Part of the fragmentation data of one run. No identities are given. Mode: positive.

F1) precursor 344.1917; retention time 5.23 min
Ion m/z | 81.0760 | 95.0896 | 107.0927 | 119.0912 | 135.1232 | 139.0265 | 147.0901 | 154.1637 | 155.1482 | 159.1207 | 175.1537 | 187.0421 | 222.1897 | 223.1730 | 238.1656 | 239.1501 | 240.1542 | 240.1976 | 241.1445 | 258.1556 | 273.1726 | 344.1958
rel_int | 9 | 8 | 8 | 8 | 8 | 11 | 6 | 8 | 15 | 11 | 8 | 9 | 47 | 9 | 8 | 100 | 14 | 12 | 7 | 8 | 6 | 10

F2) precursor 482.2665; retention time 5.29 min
Ion m/z | 86.1030 | 158.1013 | 169.1379 | 176.1118 | 177.1164 | 188.1470 | 245.1698 | 279.1740 | 289.1947 | 290.1992 | 317.1833 | 318.1852 | 335.1925 | 336.1975 | 353.2030 | 354.2073
rel_int | 7 | 10 | 5 | 28 | 3 | 12 | 5 | 4 | 23 | 5 | 28 | 3 | 100 | 18 | 59 | 9

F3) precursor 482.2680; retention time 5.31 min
Ion m/z | 86.1028 | 158.1012 | 169.1379 | 176.1120 | 188.1481 | 245.1709 | 289.1949 | 317.1826 | 318.1873 | 335.1932 | 336.1966 | 337.2016 | 353.2032 | 354.2055
rel_int | 5 | 6 | 4 | 14 | 7 | 4 | 12 | 26 | 3 | 100 | 19 | 3 | 67 | 10

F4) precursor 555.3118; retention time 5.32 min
Ion m/z | 85.0352 | 119.0921 | 130.0551 | 130.0933 | 144.1074 | 161.1384 | 164.0436 | 166.0907 | 173.1376 | 183.0684 | 189.1701 | 218.0831 | 277.0939 | 333.2093 | 334.2168 | 355.2707 | 413.2366 | 455.3149 | 457.3271 | 513.3525 | 553.2957 | 555.3118
rel_int | 11 | 8 | 20 | 6 | 12 | 5 | 7 | 5 | 6 | 6 | 12 | 8 | 17 | 19 | 6 | 6 | 6 | 11 | 6 | 7 | 12 | 100

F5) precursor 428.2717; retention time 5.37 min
Ion m/z | 85.0349 | 107.0903 | 133.1066 | 145.1063 | 147.1217 | 159.1216 | 161.1380 | 173.1376 | 185.1371 | 199.1529 | 213.1680 | 227.1832 | 245.1575 | 247.1727 | 261.1889 | 337.2575 | 355.2666 | 356.2704 | 373.2770 | 393.2132 | 411.2240 | 412.2283
rel_int | 5 | 4 | 5 | 6 | 7 | 9 | 6 | 3 | 3 | 6 | 8 | 3 | 6 | 7 | 4 | 4 | 100 | 29 | 14 | 5 | 16 | 4

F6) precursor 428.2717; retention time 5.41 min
Ion m/z | 85.0347 | 105.0758 | 107.0912 | 119.0904 | 135.1223 | 145.1065 | 147.1218 | 159.1217 | 161.1376 | 199.1532 | 213.1678 | 227.1836 | 245.1567 | 247.1727 | 273.1891 | 337.2555 | 355.2666 | 356.2697 | 373.2777 | 393.2126 | 411.2238 | 412.2268
rel_int | 5 | 4 | 5 | 4 | 4 | 7 | 7 | 6 | 5 | 7 | 7 | 5 | 7 | 5 | 4 | 5 | 100 | 27 | 11 | 5 | 17 | 5

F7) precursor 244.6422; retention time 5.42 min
Ion m/z | 81.0766 | 91.0605 | 97.9736 | 105.0755 | 107.0918 | 119.0913 | 121.1062 | 145.1040 | 159.1217 | 169.0763 | 170.0827 | 183.0895 | 190.0998 | 193.0447 | 196.0975 | 197.1080 | 203.0658 | 206.1171 | 215.1259 | 224.1295 | 233.1355 | 239.1822
rel_int | 29 | 27 | 36 | 61 | 50 | 32 | 22 | 43 | 22 | 23 | 62 | 25 | 22 | 28 | 31 | 25 | 28 | 42 | 30 | 100 | 35 | 22

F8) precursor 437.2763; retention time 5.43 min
Ion m/z | 109.1100 | 133.1059 | 135.1207 | 145.1070 | 147.1229 | 149.1003 | 159.1200 | 199.1552 | 204.1794 | 258.1891 | 267.2119 | 276.2002 | 277.2054 | 301.1628 | 317.1795 | 335.1917 | 336.1943 | 353.2017 | 354.2098 | 355.2655 | 399.3288 | 429.2349
rel_int | 7 | 9 | 8 | 8 | 10 | 9 | 6 | 7 | 14 | 6 | 14 | 23 | 6 | 11 | 22 | 100 | 7 | 64 | 6 | 17 | 7 | 10

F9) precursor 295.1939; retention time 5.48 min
Ion m/z | 93.0754 | 95.0920 | 107.0901 | 119.0884 | 123.0490 | 124.0523 | 133.1068 | 145.0749 | 145.1054 | 149.0675 | 154.0802 | 163.0789 | 170.0822 | 174.0960 | 177.0924 | 203.1124 | 215.1260 | 224.1284 | 232.1404 | 233.1367 | 249.1899 | 277.1830
rel_int | 6 | 11 | 8 | 7 | 100 | 7 | 7 | 8 | 7 | 6 | 10 | 11 | 19 | 21 | 8 | 19 | 7 | 33 | 7 | 15 | 6 | 8

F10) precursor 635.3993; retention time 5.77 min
Ion m/z | 536.2369 | 563.3783 | 564.3808 | 565.3842 | 635.3997
rel_int | 1 | 22 | 7 | 1 | 100

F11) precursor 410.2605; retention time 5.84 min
Ion m/z | 105.0741 | 107.0908 | 109.1066 | 119.0903 | 135.1238 | 145.1057 | 147.1216 | 149.1357 | 161.1371 | 173.1394 | 199.1531 | 201.1679 | 215.1831 | 252.1903 | 309.2589 | 310.2639 | 337.2537 | 355.2648 | 356.2697 | 370.8893 | 373.2776 | 392.2542
rel_int | 17 | 26 | 19 | 25 | 23 | 44 | 31 | 20 | 34 | 23 | 25 | 30 | 24 | 21 | 100 | 22 | 39 | 67 | 21 | 19 | 25 | 22

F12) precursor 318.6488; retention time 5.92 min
Ion m/z | 107.0914 | 109.1071 | 119.0907 | 121.1061 | 145.1077 | 147.1218 | 159.1192 | 161.1367 | 202.0225 | 204.0004 | 210.0446 | 213.1701 | 220.0275 | 222.0116 | 238.0422 | 240.0247 | 246.0087 | 256.0518 | 264.0227 | 282.0321 | 283.0374 | 300.0434
rel_int | 15 | 15 | 13 | 9 | 12 | 13 | 11 | 9 | 15 | 28 | 14 | 10 | 9 | 37 | 22 | 9 | 23 | 15 | 40 | 100 | 9 | 18

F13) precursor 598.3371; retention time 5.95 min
Ion m/z | 119.0910 | 146.0654 | 147.0676 | 147.1204 | 159.1206 | 162.0598 | 163.0631 | 190.0548 | 191.0588 | 199.1526 | 208.0645 | 209.0670 | 213.1683 | 227.1473 | 245.1578 | 273.1877 | 319.2458 | 337.2550 | 355.2663 | 356.2705 | 462.2683 | 463.2749
rel_int | 3 | 85 | 10 | 5 | 4 | 91 | 7 | 81 | 10 | 4 | 85 | 11 | 4 | 5 | 8 | 4 | 3 | 10 | 100 | 28 | 11 | 4

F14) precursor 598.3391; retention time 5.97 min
Ion m/z | 146.0650 | 147.0685 | 147.1208 | 159.1226 | 161.1390 | 162.0598 | 163.0639 | 173.1389 | 190.0549 | 191.0573 | 208.0648 | 209.0672 | 213.1674 | 227.1489 | 245.1552 | 247.1729 | 319.2491 | 337.2564 | 355.2658 | 356.2702 | 357.2755 | 462.2702
rel_int | 65 | 7 | 3 | 3 | 4 | 100 | 13 | 3 | 68 | 10 | 97 | 13 | 5 | 5 | 5 | 4 | 3 | 7 | 86 | 25 | 5 | 7

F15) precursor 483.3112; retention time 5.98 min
Ion m/z | 95.0912 | 121.1044 | 149.1001 | 189.1334 | 209.1154 | 299.1428 | 317.1851 | 333.2390 | 335.1935 | 336.1974 | 353.2037 | 354.2061 | 428.2208 | 435.2440 | 460.2072 | 465.2958 | 467.2032 | 468.2056 | 478.2218 | 481.2806 | 481.3327 | 483.3114
rel_int | 9 | 6 | 25 | 7 | 5 | 10 | 20 | 14 | 78 | 16 | 41 | 8 | 7 | 7 | 8 | 7 | 21 | 6 | 14 | 12 | 8 | 100

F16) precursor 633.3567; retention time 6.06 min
Ion m/z | 81.0751 | 85.0341 | 91.0613 | 95.0915 | 117.0736 | 122.0321 | 130.0914 | 131.0754 | 144.1076 | 151.0815 | 164.0438 | 173.1354 | 274.1116 | 411.2600 | 412.2597 | 472.3463 | 504.3191 | 536.2350 | 563.3758 | 564.3793 | 631.3713 | 633.3585
rel_int | 5 | 9 | 6 | 5 | 6 | 7 | 12 | 7 | 10 | 6 | 5 | 4 | 6 | 4 | 7 | 5 | 5 | 10 | 33 | 12 | 5 | 100

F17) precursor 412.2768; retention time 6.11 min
Ion m/z | 95.0914 | 107.0912 | 109.1064 | 121.1055 | 133.1062 | 135.1221 | 147.1218 | 149.1370 | 161.1376 | 163.1531 | 175.1513 | 195.1417 | 215.1846 | 221.1574 | 229.1996 | 247.1734 | 261.1880 | 275.2038 | 339.2697 | 357.2818 | 358.2859 | 395.2284
rel_int | 8 | 9 | 9 | 8 | 8 | 17 | 12 | 10 | 12 | 9 | 8 | 8 | 14 | 9 | 7 | 11 | 7 | 8 | 9 | 100 | 26 | 16

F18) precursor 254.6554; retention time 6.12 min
Ion m/z | 79.0604 | 81.0758 | 91.0597 | 95.0914 | 107.0915 | 109.1068 | 119.0915 | 123.0437 | 130.0521 | 136.0522 | 137.0598 | 144.0672 | 157.0747 | 164.0833 | 170.0832 | 177.0907 | 184.0988 | 185.0541 | 197.1044 | 199.0692 | 217.0781 | 225.1378
rel_int | 49 | 46 | 65 | 69 | 65 | 54 | 46 | 54 | 47 | 41 | 39 | 53 | 47 | 48 | 82 | 44 | 50 | 40 | 51 | 43 | 54 | 100

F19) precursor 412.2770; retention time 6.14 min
Ion m/z | 95.0919 | 109.1066 | 121.1060 | 133.1064 | 135.1216 | 147.1216 | 149.1374 | 161.1389 | 163.1534 | 175.1527 | 195.1429 | 201.1696 | 215.1848 | 221.1575 | 243.2163 | 247.1741 | 261.1895 | 275.2048 | 339.2718 | 357.2827 | 358.2869 | 395.2258
rel_int | 8 | 9 | 9 | 10 | 21 | 15 | 9 | 10 | 8 | 8 | 8 | 6 | 12 | 7 | 7 | 14 | 10 | 10 | 8 | 100 | 25 | 12

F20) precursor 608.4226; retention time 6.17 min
Ion m/z | 135.1223 | 215.1839 | 247.1723 | 261.1878 | 339.2696 | 357.2818 | 358.2857 | 413.2407 | 429.2352 | 431.2489 | 432.2562 | 447.2451 | 448.2490 | 449.2597 | 450.2636 | 465.2533 | 467.2698 | 468.2703
rel_int | 3 | 4 | 4 | 3 | 4 | 100 | 28 | 5 | 5 | 19 | 6 | 17 | 4 | 42 | 12 | 3 | 18 | 4

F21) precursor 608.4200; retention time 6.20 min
Ion m/z | 165.0953 | 195.1454 | 221.1575 | 229.2015 | 243.2146 | 247.1730 | 275.2025 | 339.2679 | 357.2804 | 358.2832 | 359.2862 | 411.2755 | 412.2706 | 429.2306 | 431.2461 | 447.2447 | 449.2600 | 450.2610 | 465.2556 | 467.2726 | 468.2762 | 605.3292
rel_int | 8 | 6 | 5 | 5 | 4 | 6 | 8 | 4 | 100 | 34 | 5 | 5 | 4 | 5 | 21 | 20 | 59 | 18 | 5 | 17 | 5 | 4

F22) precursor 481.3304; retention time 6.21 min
Ion m/z | 126.0270 | 133.1048 | 149.1014 | 161.1367 | 187.1526 | 191.1127 | 306.2817 | 307.2848 | 313.2175 | 341.2110 | 357.2804 | 397.2760 | 398.2749 | 414.2365 | 431.2447 | 432.2531 | 437.2657 | 438.2685 | 449.2587 | 450.2604 | 468.2726 | 481.3307
rel_int | 2 | 3 | 2 | 2 | 2 | 3 | 32 | 17 | 2 | 2 | 3 | 8 | 3 | 3 | 3 | 5 | 14 | 4 | 4 | 6 | 2 | 100

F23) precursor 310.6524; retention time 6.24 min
Ion m/z | 81.0764 | 95.0885 | 105.0756 | 119.0914 | 123.0498 | 133.1063 | 145.1052 | 184.0110 | 185.1374 | 186.0270 | 199.1502 | 202.0214 | 204.0373 | 220.0332 | 222.0487 | 230.0160 | 238.0435 | 240.0578 | 248.0268 | 266.0367 | 267.0408 | 284.0467
rel_int | 8 | 9 | 10 | 10 | 9 | 11 | 17 | 16 | 10 | 14 | 8 | 29 | 20 | 43 | 25 | 23 | 48 | 16 | 77 | 100 | 15 | 9

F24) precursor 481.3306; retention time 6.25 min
Ion m/z | 121.1081 | 123.1217 | 149.1013 | 184.0776 | 189.1328 | 306.2822 | 307.2853 | 313.2159 | 357.2804 | 397.2735 | 398.2817 | 414.2342 | 415.2426 | 432.2536 | 433.2529 | 437.2639 | 438.2680 | 449.2653 | 450.2590 | 451.2669 | 479.2722 | 481.3290
rel_int | 4 | 2 | 4 | 5 | 3 | 45 | 17 | 3 | 2 | 10 | 3 | 4 | 3 | 5 | 3 | 16 | 3 | 4 | 9 | 3 | 3 | 100

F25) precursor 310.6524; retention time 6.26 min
Ion m/z | 105.0749 | 119.0907 | 131.0894 | 133.1073 | 145.1058 | 147.1218 | 159.1206 | 184.0124 | 186.0275 | 199.1523 | 202.0221 | 204.0369 | 220.0314 | 222.0480 | 230.0172 | 238.0423 | 240.0566 | 248.0260 | 254.2058 | 266.0366 | 267.0403 | 284.0469
rel_int | 8 | 9 | 8 | 8 | 12 | 9 | 12 | 9 | 18 | 12 | 25 | 21 | 37 | 22 | 28 | 42 | 25 | 63 | 8 | 100 | 10 | 13

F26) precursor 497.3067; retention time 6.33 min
Ion m/z | 107.0963 | 131.0737 | 147.1219 | 149.1006 | 184.0773 | 194.1159 | 201.1024 | 230.1214 | 313.1781 | 317.1856 | 353.2013 | 361.1548 | 367.2180 | 433.2756 | 443.2816 | 449.2606 | 461.2911 | 461.8011 | 467.2671 | 479.3161 | 495.3108 | 497.3050
rel_int | 4 | 9 | 6 | 4 | 11 | 5 | 7 | 8 | 6 | 4 | 4 | 4 | 10 | 4 | 4 | 7 | 35 | 15 | 4 | 5 | 29 | 100

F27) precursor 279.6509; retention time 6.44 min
Ion m/z | 81.0760 | 91.0595 | 93.0765 | 104.1128 | 112.9960 | 125.0050 | 131.0051 | 136.9361 | 139.0354 | 148.0425 | 149.0177 | 154.9473 | 156.8974 | 162.9503 | 172.9565 | 180.9560 | 184.0781 | 198.9700 | 210.9733 | 216.9848 | 225.1367 | 228.9813
rel_int | 18 | 12 | 14 | 58 | 37 | 35 | 33 | 26 | 13 | 13 | 19 | 16 | 13 | 15 | 23 | 16 | 100 | 33 | 16 | 27 | 27 | 19

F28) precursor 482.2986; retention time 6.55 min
Ion m/z | 131.0756 | 145.1042 | 149.1031 | 181.0814 | 189.1329 | 201.1024 | 201.1743 | 230.1209 | 308.2985 | 309.3028 | 315.2338 | 411.3286 | 446.2891 | 446.7944 | 463.3080 | 479.2712 | 480.3198 | 482.2988
rel_int | 10 | 5 | 7 | 6 | 8 | 5 | 9 | 5 | 28 | 13 | 5 | 5 | 49 | 14 | 8 | 5 | 6 | 100

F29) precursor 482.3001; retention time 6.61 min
Ion m/z | 131.0790 | 194.1086 | 201.1007 | 231.1447 | 307.2868 | 308.2982 | 309.3023 | 333.2452 | 351.2556 | 425.2216 | 446.2888 | 446.7932 | 447.2932 | 480.3405 | 482.2988
rel_int | 7 | 6 | 6 | 6 | 6 | 54 | 17 | 13 | 6 | 7 | 12 | 11 | 7 | 6 | 100

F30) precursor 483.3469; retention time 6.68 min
Ion m/z | 308.2986 | 309.3024 | 464.2858 | 481.2868 | 481.3333 | 483.3467
rel_int | 4 | 2 | 2 | 7 | 14 | 100

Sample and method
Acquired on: impact
Sample: run type: pooled QC; method: LC-MS C18 positive ESI, maXis Impact
Accession: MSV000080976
